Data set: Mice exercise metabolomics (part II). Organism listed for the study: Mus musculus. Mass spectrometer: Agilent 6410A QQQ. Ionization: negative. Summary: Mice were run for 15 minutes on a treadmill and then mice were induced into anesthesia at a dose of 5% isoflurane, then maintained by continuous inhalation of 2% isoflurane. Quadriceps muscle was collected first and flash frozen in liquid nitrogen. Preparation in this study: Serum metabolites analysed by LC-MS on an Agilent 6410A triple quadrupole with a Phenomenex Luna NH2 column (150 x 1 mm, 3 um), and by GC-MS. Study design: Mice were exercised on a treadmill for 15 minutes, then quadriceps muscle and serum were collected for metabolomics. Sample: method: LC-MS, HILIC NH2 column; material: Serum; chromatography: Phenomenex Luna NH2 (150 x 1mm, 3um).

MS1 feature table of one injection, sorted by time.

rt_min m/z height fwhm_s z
2.99 255.824 1.1e3 153 -
2.99 275.110 8.4e2 10 -
2.99 332.920 7.6e2 28 -
3.01 225.084 1.3e3 28 -
3.01 330.922 1.1e3 6 -
3.01 269.248 1.0e3 22 -
3.02 194.906 1.3e3 27 -
3.02 727.994 1.1e3 25 -
3.02 186.975 1.0e3 56 -
3.02 261.128 8.1e2 7 -
3.02 530.969 7.5e2 19 -
3.04 594.961 1.3e3 14 -
3.06 293.176 7.9e2 6 -
3.06 326.031 7.8e2 8 -
3.06 194.057 6.9e2 25 -
3.07 345.090 8.2e2 9 -
3.09 544.966 1.2e3 21 -
3.09 170.834 9.5e2 23 -
3.11 210.933 1.3e3 127 -
3.11 329.095 8.5e2 11 -
3.11 235.004 8.3e2 28 -
3.11 480.970 7.8e2 55 -
3.12 261.133 9.6e2 10 -
3.12 262.065 7.6e2 29 -
3.14 194.987 7.7e2 5 -
3.16 232.924 1.3e3 24 -
3.16 421.224 1.3e3 9 -
3.16 430.973 1.0e3 8 -
3.16 126.907 7.9e2 44 -
3.16 257.053 7.5e2 8 -
3.16 235.181 7.3e2 27 -
3.17 351.219 7.5e2 29 -
3.19 221.843 6.9e2 42 -
3.21 281.247 1.4e3 10 -
3.22 307.195 1.2e3 8 -
3.22 326.034 1.0e3 30 -
3.22 254.961 8.7e2 27 -
3.24 225.082 1.4e3 34 -
3.24 285.049 1.2e3 14 -
3.26 380.976 1.2e3 30 -
